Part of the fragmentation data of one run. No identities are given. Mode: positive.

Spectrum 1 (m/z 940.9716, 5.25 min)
115.0899:1236
120.0830:2318
147.0788:1477
147.9749:544
155.0705:926
159.0584:685
173.1300:1484
201.1220:1915
226.1190:1936
227.1139:1017
228.1139:869
229.1190:975
244.1302:9999
245.1348:940
246.1293:586
261.1604:615
296.1921:579
314.1988:918
314.2278:947
325.1882:756
340.1645:537
341.1530:1124
358.1765:1124
374.1574:636
393.2137:664
429.2430:1116
430.2430:579
456.2421:572
470.1860:679
473.2623:551
489.1569:728
542.3235:763
548.2141:551
566.6763:558
896.3598:594
939.1294:544

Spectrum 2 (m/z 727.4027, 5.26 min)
98.0588:2861
110.0738:3188
120.0824:5693
126.0919:3896
129.1041:6840
143.1144:3569
147.0768:3515
159.0916:3950
171.1178:2644
178.0884:3379
187.1452:9999
212.1051:4360
215.1416:4497
221.1349:2180
229.1197:3215
229.1599:4440
237.1048:2479
247.1320:3132
266.1275:2315
291.1696:2180
305.1345:2915
307.1483:2397
312.1835:2671
324.1775:2180
349.1550:2888
357.1548:3215
420.1776:3459
445.2038:2370
454.2064:2180
495.2943:2180
537.2946:2507
550.2871:2425
569.3197:3515
724.4008:4414
725.3568:2834
725.4046:4304

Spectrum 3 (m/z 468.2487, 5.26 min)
108.0808:4021
120.0826:1549
130.0623:1565
138.0824:1581
156.0798:1909
159.0752:1909
166.0943:1941
168.1041:5288
180.1047:6337
194.1076:3974
228.1389:1518
243.0937:1705
268.1071:1783
275.1749:1533
292.1302:1361
297.1628:3037
299.1399:1299
300.1819:2191
301.1235:1330
303.1044:1377
303.1690:1409
309.1430:1377
321.1790:1299
325.1590:3083
326.1661:1691
341.1480:1361
343.1664:9999
344.1370:1783
344.1751:2832
345.1382:1471
345.1869:2425
413.0854:1346
417.2490:1424
422.2525:2473
466.2271:1439
468.2551:7509

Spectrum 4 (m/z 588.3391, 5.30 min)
105.0657:576
120.0818:4987
121.0841:565
126.0576:685
128.1089:913
129.1036:2695
167.1156:786
173.1288:9999
174.1303:1677
199.1085:2481
201.1247:580
215.1394:834
217.1329:1565
219.1499:659
227.1041:2462
228.1060:748
228.1751:872
229.1127:591
233.1645:1022
243.1387:704
245.1281:2219
246.1332:1025
247.1456:767
258.1567:614
279.1712:3027
280.1693:737
324.1513:1167
326.1742:1104
344.1875:932
373.2080:894
395.2318:632
423.2252:1067
470.7677:722
486.2625:587
579.3281:625
579.8427:704

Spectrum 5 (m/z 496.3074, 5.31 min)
120.0816:589
129.1056:584
136.0765:672
143.0710:727
143.1209:441
143.1376:529
159.0994:529
167.0691:710
168.1046:666
170.0589:485
173.0844:804
173.1121:441
180.0988:705
184.0749:3798
185.0777:584
201.0905:402
202.0818:942
218.1177:424
220.0935:446
230.1236:407
315.1092:683
315.1690:418
327.1861:457
328.1385:435
342.1715:413
351.1926:573
375.1965:512
398.1844:496
398.3420:9999
398.4079:474
399.3472:3022
400.3498:556
408.1788:413
470.6913:418
494.2279:452

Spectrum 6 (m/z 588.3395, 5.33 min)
120.0817:7353
128.1079:1759
129.1027:4069
132.1019:1164
136.0737:1219
173.1291:9999
174.1306:1219
183.1470:944
195.1177:913
199.1075:2983
201.1214:1795
209.0900:864
215.1380:6147
217.1341:3008
226.1210:1103
227.1020:4467
228.1045:1777
228.1654:1152
229.1582:1262
233.1654:1997
245.1283:2384
246.1319:1097
261.1593:1972
262.1581:1477
279.1737:3664
298.1671:1060
324.1543:1459
326.1360:833
326.1681:1575
343.1646:6225
344.1810:1832
395.2373:857
421.2375:980
423.2249:1133
454.2661:901
551.3196:944

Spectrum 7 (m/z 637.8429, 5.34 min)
102.0553:828
120.0812:2622
143.1228:568
155.0715:627
181.0960:1066
185.1643:1158
186.0880:1570
198.1211:801
209.0911:1139
213.1585:668
226.1196:2339
228.1343:737
229.1541:9999
230.1149:751
230.1586:906
231.1603:806
267.1454:801
316.1238:782
318.1835:705
322.1709:554
333.1543:1551
334.1593:590
341.2212:732
343.1332:554
355.1638:2475
356.1644:760
398.2420:618
438.2583:558
452.2276:764
463.1983:892
489.2699:659
502.2339:663
510.2230:1258
545.3044:760
583.3038:1030
593.2920:622

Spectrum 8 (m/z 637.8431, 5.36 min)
102.0573:982
120.0817:2514
130.0673:746
132.1044:734
164.0752:890
180.1024:950
185.1624:1703
186.0873:858
205.0952:917
209.0952:1113
213.0913:773
226.1187:2954
229.1548:9999
230.1543:1296
269.1307:786
273.1587:766
285.1617:825
287.2093:812
295.1401:1002
305.1559:995
333.1528:1664
338.1396:930
341.2188:956
344.1712:825
352.1669:910
355.1608:2403
359.2173:884
398.2455:832
429.2050:760
431.2361:818
442.2107:740
475.2385:746
502.2290:773
583.3093:976
593.3331:897
635.2997:753

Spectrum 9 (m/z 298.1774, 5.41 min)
96.0786:1272
106.0671:1312
108.0819:1173
122.0965:1501
124.0755:2362
126.0908:3430
132.0790:1345
133.0895:1230
134.0973:1378
148.0767:2510
150.0887:1149
152.0701:4536
160.0737:1665
166.0863:9999
167.0882:2068
178.0862:2379
180.1015:3347
198.1110:2469
211.1231:4814
212.1288:4807
213.1388:5766
224.1314:1444
225.1369:5341
226.1437:2362
227.1568:2815
239.1232:1197
257.1283:1960
267.1455:1797
269.1345:1830
270.1342:2641
271.1401:2773
272.1507:5165
273.1590:1559
285.1591:8251
286.1628:3493
287.1697:1493

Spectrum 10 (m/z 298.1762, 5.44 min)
106.0638:1549
120.0774:993
121.0883:909
122.0948:1346
124.0751:1961
125.0793:985
126.0908:3720
134.0620:1221
134.0957:1802
145.0729:943
149.0580:985
150.0897:909
152.0700:4604
160.0753:1835
166.0858:7089
167.0889:1406
178.0862:4284
180.1001:4082
181.1100:1422
198.1129:1860
199.1225:926
211.1191:2802
212.1301:4780
213.1352:3989
225.1387:2981
226.1432:2575
227.1523:1675
230.0167:1086
267.1463:1506
269.1250:1700
270.1339:1927
271.1425:2517
272.1493:3527
273.1581:2416
285.1573:9999
286.1599:2820

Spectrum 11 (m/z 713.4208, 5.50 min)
110.0686:2732
126.0927:2800
129.1005:2707
136.0780:3703
156.0707:2384
159.0923:3147
161.0935:2198
171.1149:4838
187.1071:2430
199.0991:2453
213.1557:2384
215.1351:3681
219.1192:1968
226.1541:3681
227.1726:2500
233.1319:2060
235.1315:2107
239.1732:2639
243.1363:2268
284.1918:9999
285.1953:2291
288.0506:2014
291.1613:2593
297.1541:2430
382.1833:2268
389.1734:2407
415.1978:2014
453.2017:2037
469.1876:2800
510.2296:2153
515.1727:2176
515.2815:2522
542.2849:3147
575.2554:2130
696.3522:2153
711.4294:2546

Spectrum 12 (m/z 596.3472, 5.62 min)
120.0823:814
145.0783:427
156.0820:495
159.0892:666
166.0842:1380
180.1004:782
181.1001:475
229.1487:518
285.1568:618
299.1715:678
300.1779:602
301.1783:558
343.1636:423
344.1642:1164
345.1772:7865
346.1793:1771
469.2507:582
470.2610:9999
471.2639:4343
471.3300:455
472.2650:658
593.3084:427
596.3492:2389

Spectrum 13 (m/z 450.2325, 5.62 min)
95.0612:991
110.0712:1578
120.0798:852
128.0675:1780
130.0951:768
133.0997:1039
136.0720:685
156.0728:1897
159.1087:727
161.1317:976
162.0912:630
166.0874:651
173.0817:734
179.1042:672
182.1094:596
195.1153:623
220.0896:630
250.1102:609
265.1198:672
273.2136:616
310.1177:748
323.2259:665
325.1519:9999
326.1546:948
327.1607:720
339.1713:713
341.2346:720
375.0562:596
388.2901:699
393.1661:637
406.3012:1793
407.2926:602
408.3169:637
430.3248:7421
431.3285:4570
432.3350:838

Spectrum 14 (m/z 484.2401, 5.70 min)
129.1025:638
142.0708:540
150.0601:532
151.0381:600
152.0697:593
155.0710:1035
158.0630:532
159.0885:698
166.0846:757
168.1044:532
180.1012:1012
182.0484:622
193.1304:608
194.1178:803
199.1243:593
205.0575:675
271.1472:1410
272.1515:585
281.1240:840
295.1537:578
299.1404:953
300.1373:630
301.1512:698
309.1200:652
310.1133:668
331.1604:3061
332.1603:1028
341.1479:713
359.1590:9999
360.1560:2790
361.1506:630
363.1584:780
378.6579:622
439.1458:555
451.2018:555
461.2271:547

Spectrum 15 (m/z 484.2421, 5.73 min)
133.1061:926
135.0752:751
152.0726:1285
168.0977:951
174.0943:868
180.0675:943
180.1001:1544
198.1127:676
202.0968:718
228.0977:1018
253.1314:860
265.1629:785
271.1408:726
281.1231:910
297.1810:776
299.1429:1527
300.1429:734
307.1594:684
314.1734:918
322.0687:668
325.1787:810
330.1583:709
331.1646:2754
332.1576:1820
336.1895:810
341.1411:860
357.1383:693
359.1012:1411
359.1591:9999
360.1627:1986
361.1714:1152
383.8552:668
391.7544:718
443.2714:676
464.2987:659
482.2136:776

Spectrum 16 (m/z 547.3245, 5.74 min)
120.0818:867
121.0838:815
126.0910:807
132.0613:702
136.0758:1318
143.1169:807
160.0951:754
164.0720:884
166.0947:928
168.0996:763
203.0701:841
215.0974:832
219.1805:694
226.1356:972
263.1324:945
271.1412:781
272.1498:2436
291.1692:1240
297.1123:729
297.1577:3105
298.1652:9999
299.0891:685
299.1711:2159
300.1680:928
345.0969:754
368.1609:676
388.2607:798
422.2396:6581
422.3161:711
423.2400:1553
424.2666:1058
455.2682:702
472.1344:711
539.1158:668
545.3328:1049
547.3267:3652

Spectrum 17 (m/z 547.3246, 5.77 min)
46.0355:1753
107.0452:1623
120.0804:3029
139.1096:1559
147.0833:1579
149.1023:1559
159.0926:1904
164.0664:2575
166.0803:2164
181.0681:1559
182.0806:1666
193.1635:2683
199.1768:2013
271.1432:2164
272.1440:3291
273.1534:3745
273.1881:1732
275.0871:1710
297.1581:3420
298.1659:8051
298.2252:2944
299.1671:2489
300.1638:2531
347.1510:2035
360.0927:2099
370.1326:1579
383.0918:1710
389.0678:1579
422.2428:9999
423.2454:2834
424.2543:1817
460.7319:1861
527.2875:2922
529.1967:1601
530.3511:1817
547.3231:5043

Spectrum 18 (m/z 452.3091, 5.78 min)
110.0735:3354
112.0838:1865
113.0606:1128
116.1545:1128
129.0993:1693
130.0632:1191
130.0859:1128
143.0876:1645
147.1179:1160
156.0774:3635
166.1509:1160
168.1005:1661
169.1042:1833
181.1003:1411
187.1119:1709
245.1326:1629
251.1690:2147
269.1817:1927
277.1946:1395
278.0838:1160
299.1989:1144
310.2045:1473
317.0724:1144
325.1505:1520
341.2400:1473
343.1562:1520
359.2336:1723
363.2614:2461
381.2755:1505
406.3011:4812
407.2837:1191
407.3098:1489
408.3248:1849
432.3373:1426
433.2881:1583
452.3079:9999

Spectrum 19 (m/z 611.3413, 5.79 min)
124.0766:1401
136.0752:1593
142.0661:1382
154.0850:1555
155.0747:2341
159.0931:4069
169.1321:1689
178.0876:2130
180.1005:9999
181.1050:1555
185.0918:1439
225.1129:1382
251.1498:1516
271.0972:1496
288.1320:1766
293.0828:1382
294.1080:1459
301.1554:3359
303.1669:5893
311.0978:1421
313.1135:1478
313.1515:1362
317.1473:9384
318.1499:5449
319.1649:4780
331.1909:1727
343.1667:1727
361.1758:1612
382.1433:1401
383.1680:1612
484.2296:2226
486.2546:1958
528.1503:1382
593.3259:4089
609.3282:2822
611.3375:2264

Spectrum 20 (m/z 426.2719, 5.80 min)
95.0539:1405
119.0906:1367
120.0793:1592
139.1036:1217
175.0975:1367
175.1246:1405
178.1009:1217
180.1005:1704
183.0234:1217
190.0876:2059
191.0898:1423
228.1576:1217
232.0442:1255
243.1099:1349
251.1813:1236
260.1722:1217
268.2042:1255
272.1496:1798
286.0777:1273
294.2239:1255
297.1121:1629
300.1783:2453
301.1873:9999
303.1313:1423
303.1653:1329
309.0887:1236
317.2458:1217
323.1998:1273
329.0825:1273
346.1868:1442
372.2644:1311
379.1881:1293
395.3742:1255
407.2926:1255
424.2932:1592
426.2701:5468

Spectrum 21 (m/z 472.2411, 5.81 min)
120.0778:1289
123.0449:1387
126.0918:3110
132.1024:1428
142.0828:1540
162.0864:2031
172.0729:1120
176.1144:1190
180.1028:2942
187.1420:1471
214.1174:1302
227.1172:1302
241.1294:2578
253.2176:1261
269.1264:1372
284.1173:1177
287.1373:9999
288.1390:2702
301.1503:1582
302.1308:1261
303.1705:2114
304.1569:2044
311.1430:1190
328.1458:1359
329.1524:1653
330.1338:2759
331.1488:1597
345.1386:3823
346.1410:3054
347.1595:9633
348.1600:2759
412.2232:4650
413.2269:2129
452.2431:1456
468.2368:1638
472.2372:9760

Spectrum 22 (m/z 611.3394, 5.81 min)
99.0493:934
125.0729:959
126.0900:1568
129.1054:1133
130.0634:1208
131.0718:971
136.0770:1333
155.0798:1046
159.0928:1245
180.1014:9999
181.1060:1693
189.0995:1221
207.0208:996
213.1603:934
229.1539:1880
233.1551:1171
275.1765:1083
279.2240:947
288.1359:934
299.1407:959
303.1653:2541
304.1689:1855
316.0365:947
317.1490:2441
318.1534:1221
319.1667:922
343.1696:996
436.1355:971
468.2437:1333
472.2445:1407
486.2631:1532
487.2564:1120
500.2614:1021
549.7275:996
591.3455:1283
611.3404:1444

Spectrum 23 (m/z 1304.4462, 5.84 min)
126.0572:1406
167.1186:2002
195.1125:2291
264.1721:1422
274.1524:1952
302.1459:2208
318.1411:1877
323.1713:2208
331.1747:1141
341.1836:1199
361.2217:1116
373.2195:1216
401.2207:1257
438.2358:3945
439.2343:1092
458.2403:1224
517.2772:1166
535.2836:5053
536.2917:2597
575.2970:1034
586.3141:1224
614.3301:2398
632.3351:4375
633.3396:1761
662.3477:2043
702.3620:1448
729.3908:9999
730.3927:5400
731.3990:1571
761.3812:1100
850.4346:2778
851.4442:1083
876.4443:1645
1172.6077:1116
1173.6182:1249
1209.6296:2035

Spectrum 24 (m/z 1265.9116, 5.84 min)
126.0539:2384
155.0707:3354
195.1098:2060
197.1264:2121
264.1690:2181
323.1685:2060
341.1894:4665
373.2193:2546
420.2212:3635
438.2325:5434
439.2285:4323
472.2157:2282
517.2747:3010
535.2813:8744
536.2894:2181
575.3074:2585
586.3480:2605
614.3259:3293
615.3242:2585
632.3363:5454
634.3409:3132
662.8499:2646
663.3788:2162
696.3773:9999
697.3683:2121
729.3885:9735
730.3976:3274
781.4034:1919
787.4493:2566
810.9518:1980
811.4263:1959
876.4672:3374
877.4451:2162
1019.5444:2303
1024.5244:3071
1209.6565:2344

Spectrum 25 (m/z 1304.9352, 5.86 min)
126.0532:2793
155.0799:3659
167.1165:1781
195.1108:2951
212.1006:1708
226.1135:2121
264.1684:2488
292.1554:1877
297.1858:2756
303.1494:2109
331.1724:2524
373.2184:1817
415.2244:1671
420.2140:3122
438.2255:5073
439.2315:2402
456.2106:1889
517.2701:1683
535.2838:9682
536.2852:3452
557.3110:2158
575.2972:3281
614.3199:2073
615.3265:2048
632.3329:7914
662.3589:1622
702.3478:1914
729.3899:9999
730.3913:7157
731.3973:2866
779.4080:1598
850.4362:3840
851.4402:2512
876.4485:2170
940.5054:1683
941.5582:2170

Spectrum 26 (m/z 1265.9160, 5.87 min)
141.0570:1927
155.0701:3015
167.1140:2422
195.1076:1730
217.1282:1681
226.1162:2636
268.1617:1813
302.1465:2668
323.1683:2488
331.1748:1894
401.2122:1664
420.2206:2553
438.2293:6918
439.2301:1977
456.2073:2207
458.2371:2470
517.2712:2306
535.2799:5039
614.3230:4743
632.3304:4531
633.3343:3823
662.8508:2207
662.8900:2207
668.3707:2141
696.3744:4282
698.3674:1960
703.3724:2356
712.3609:1846
729.3877:9999
730.3871:4809
731.3943:1714
796.8998:1861
876.4483:1763
877.4501:2141
897.4630:1598
1018.5234:2817

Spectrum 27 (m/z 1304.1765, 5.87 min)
126.0519:1797
167.1148:1665
226.1155:2138
264.1685:2514
274.1563:2160
302.1452:2678
318.1430:1952
341.1771:2149
361.2210:2568
415.2305:1698
420.2237:2491
438.2316:5502
439.2381:2447
517.2721:2215
518.2706:2040
535.2802:6650
536.2812:3242
575.2958:2568
614.3248:3361
615.3179:1709
632.3339:5888
633.3359:1996
662.3583:1676
703.3564:2514
729.3896:9999
730.3893:5522
822.7835:1577
850.4333:3452
851.4409:1444
876.4438:4045
937.9830:1963
942.0027:1411
1024.5232:2215
1025.5284:1643
1172.6073:2568
1209.6271:1698

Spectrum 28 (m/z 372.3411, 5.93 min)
103.0575:829
107.0868:854
109.0318:791
109.0795:804
110.0595:944
124.0799:842
134.0916:906
138.0887:893
140.1217:854
149.1350:1556
152.0302:816
157.0985:1161
175.0854:854
177.0529:791
180.0383:906
180.0996:804
188.1148:842
200.0794:854
201.0985:804
202.2077:1276
227.0849:1059
228.0865:995
240.0953:867
247.1733:918
251.1128:906
254.1979:816
258.9756:918
259.1676:1683
261.1522:880
269.2184:867
271.1002:880
283.1315:804
313.9871:880
355.2537:918
356.2600:1020
372.3413:9999

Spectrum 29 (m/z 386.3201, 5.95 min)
116.0615:1055
120.0830:1933
124.0955:1055
126.0867:1739
131.0820:1213
135.0579:1107
137.0541:1125
144.0883:1072
148.0435:1089
156.0975:1283
158.0993:1494
164.9935:1125
165.9882:1125
168.0664:1195
172.2174:1582
180.1001:1160
201.0698:1177
213.0791:1195
216.1995:1371
232.1634:1406
240.0463:1072
253.1488:1213
265.1788:1318
268.0490:1195
268.2541:1423
275.2367:1125
296.1374:1089
299.0967:1300
302.0754:1230
313.0863:1142
335.2396:1160
341.1235:1177
347.6686:1160
356.6657:1388
368.7337:1213
386.3218:9999

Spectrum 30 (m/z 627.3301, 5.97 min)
126.0910:1752
130.0661:1345
148.0759:2018
150.0909:5698
166.0852:2866
167.0876:1433
168.0984:3645
180.0984:1947
184.0903:1841
192.1550:1310
217.1332:1557
223.0997:1593
232.1412:1929
256.0542:1398
260.1256:1433
273.1526:4443
275.1747:2247
276.1685:1982
291.1656:9999
293.1812:2212
301.1471:1310
303.1631:3291
316.1697:1522
320.1674:1451
345.1655:1398
362.1033:1310
411.2207:1345
427.2526:1345
468.2440:2212
482.2517:1362
485.2351:1522
526.2612:1487
585.1020:1362
593.3331:1787
625.3046:1433
627.3327:1416

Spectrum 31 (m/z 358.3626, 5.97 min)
50.0587:995
129.9897:1265
133.0648:1028
146.0346:1568
147.1127:2041
151.0737:1163
164.0711:1147
165.1646:1096
167.9892:1063
177.0347:1113
184.2054:1197
212.1053:1012
219.0697:1180
228.9973:1012
229.0981:1248
230.0211:1383
231.1017:1096
239.0619:1180
241.1015:1147
253.1426:1045
254.1303:1028
255.1083:2749
268.1191:1905
274.1035:1012
283.1044:1601
294.6889:1079
299.1003:1113
300.1393:1214
301.1083:1147
314.0473:1063
321.1319:1045
340.7871:1130
356.1144:1079
356.1818:1855
356.3502:1821
358.3635:9999

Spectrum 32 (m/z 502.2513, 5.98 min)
102.0431:1138
103.1363:1227
110.0701:1721
122.1195:1108
129.1002:1632
131.1025:1153
132.0967:1167
136.0731:1647
169.0997:1467
175.0488:1048
179.0849:1078
180.0979:2380
181.1123:1092
188.0721:1063
193.0433:1033
222.0631:1138
231.0880:1197
268.1696:1078
279.0853:1033
283.2717:1422
284.0082:1048
285.2087:1153
287.1406:1272
287.2028:1033
313.1955:1078
345.1403:9999
346.1404:3503
347.1468:2695
354.0803:1078
354.6528:1078
361.1810:1183
373.2362:1063
407.8268:1288
440.3138:1153
471.2649:1153
472.2728:1048

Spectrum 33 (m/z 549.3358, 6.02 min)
120.0833:461
136.0752:499
285.1568:486
299.1719:6440
300.1788:9999
301.1820:2854
302.1838:619
424.2509:1765
425.2628:2008
426.2708:1100
549.3350:3271

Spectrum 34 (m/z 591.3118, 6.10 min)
297.1184:1644
299.1356:3955
300.1384:870
345.1681:448
348.2025:757
406.2080:986
421.2368:479
464.2141:4689
465.2159:1778
466.2285:9999
467.2306:3144
468.2361:720
589.2936:876
591.3083:2832

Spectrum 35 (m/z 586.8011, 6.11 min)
112.0898:645
129.1015:3327
129.1271:731
136.0744:1891
141.1003:740
156.0986:831
157.1043:615
166.0846:700
180.1029:965
183.1095:731
184.0959:695
197.1006:810
197.1634:665
201.1212:6948
202.1263:710
203.1003:705
203.1333:840
229.1149:1555
251.1022:936
260.1377:1445
279.0965:655
297.1202:3271
299.1358:1100
348.2002:845
369.1852:626
370.1669:806
392.1880:915
400.1873:1246
406.2020:1041
421.2337:1141
464.2130:9999
465.2202:2575
466.2276:3291
524.2348:975
570.3282:700
571.2928:660

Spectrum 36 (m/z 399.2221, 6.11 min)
107.0483:3484
108.0518:1006
108.0814:3371
121.9705:500
123.0838:480
124.0727:493
126.0898:592
143.0288:526
145.0685:552
150.0901:3774
157.9698:480
163.0388:480
166.0823:1032
168.1001:9999
169.0708:612
169.1027:1656
170.1086:828
210.1254:612
214.1230:618
216.1041:716
219.1084:486
233.1637:1170
248.0332:493
255.0982:605
257.1352:519
261.1274:631
272.1198:684
274.1430:3025
275.1435:585
275.1714:1557
293.1811:2307
294.1793:638
321.2075:493
336.0853:513
346.2181:532
351.1660:500

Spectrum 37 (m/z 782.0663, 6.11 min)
129.1025:7714
130.1030:2170
136.0749:9999
137.0777:2193
155.0691:1870
166.0629:2263
201.1216:4826
203.1302:3303
210.1081:2125
217.1288:1986
229.1125:2494
229.1503:2425
235.1081:2102
260.1362:2910
264.1361:1916
269.1508:2170
297.0144:1916
300.1507:2379
325.1632:2170
345.1732:2610
358.9037:1893
378.1649:3740
395.1941:2517
470.2170:1893
490.2708:3418
524.2305:2079
556.3148:2055
603.4680:1870
608.2480:2102
625.2845:4550
626.2803:2470
629.2812:2309
658.3047:1963
738.3652:4526
739.3752:2425
740.3839:2749

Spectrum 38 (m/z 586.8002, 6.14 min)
126.0946:785
129.1025:1678
136.0745:2113
156.1005:1173
169.1322:823
173.0943:839
197.0994:1297
201.1213:9999
202.1235:1561
203.1013:1088
229.1162:1445
268.1317:800
272.1334:816
281.1187:762
287.1277:777
297.1183:1290
297.1909:847
299.1377:925
329.1533:785
346.1870:1033
348.2022:769
390.1739:1041
395.1954:769
404.1913:1243
406.2130:1010
421.2356:1267
445.1945:1204
446.7057:854
462.1999:1422
463.2086:2207
464.2129:9564
465.2221:2695
466.2240:2470
500.2787:862
513.2705:948
514.2709:785

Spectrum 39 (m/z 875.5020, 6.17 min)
99.0796:685
120.0820:893
127.0428:731
168.0774:695
180.0983:920
185.0877:901
203.1003:9999
204.1412:1172
215.1320:1064
226.1196:1118
227.1757:820
229.1173:2209
230.1145:865
242.1574:1019
243.1535:1073
271.1768:712
274.1374:731
303.1699:803
342.2027:1533
383.2966:712
394.0140:776
423.7403:685
455.2088:803
470.2526:1235
507.1781:721
516.2919:721
567.3358:703
569.3069:1371
583.3351:1055
604.8306:703
610.3244:703
640.3342:1055
696.0728:757
725.4175:884
809.5073:911
851.8691:712

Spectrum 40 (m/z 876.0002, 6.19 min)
99.0441:1190
109.0345:1174
129.0996:1730
131.0561:1206
155.0689:1650
159.1165:1142
173.0806:1650
180.1080:2142
197.1254:1777
203.1003:9999
215.1352:1634
217.1069:1492
229.1165:1936
229.1534:1793
230.1157:1174
298.1056:1349
299.1498:1127
302.1608:1444
319.0815:1142
327.0984:1158
335.2049:1460
424.0938:1174
433.7379:1127
468.2345:1238
470.2580:2412
480.5487:1127
485.1675:1222
509.2085:1349
539.7785:1190
613.3489:1285
632.0933:1380
650.2831:1158
673.2742:1222
724.1619:1142
740.4224:1142
767.5370:1174

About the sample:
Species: Homo sapiens
Mass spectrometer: maXis
Study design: MS/MS data were collected from human stool samples in a time course study.
Material: stool
Method: maXis instrument, MS/MS
Project: Human Stool Study from Human Stool
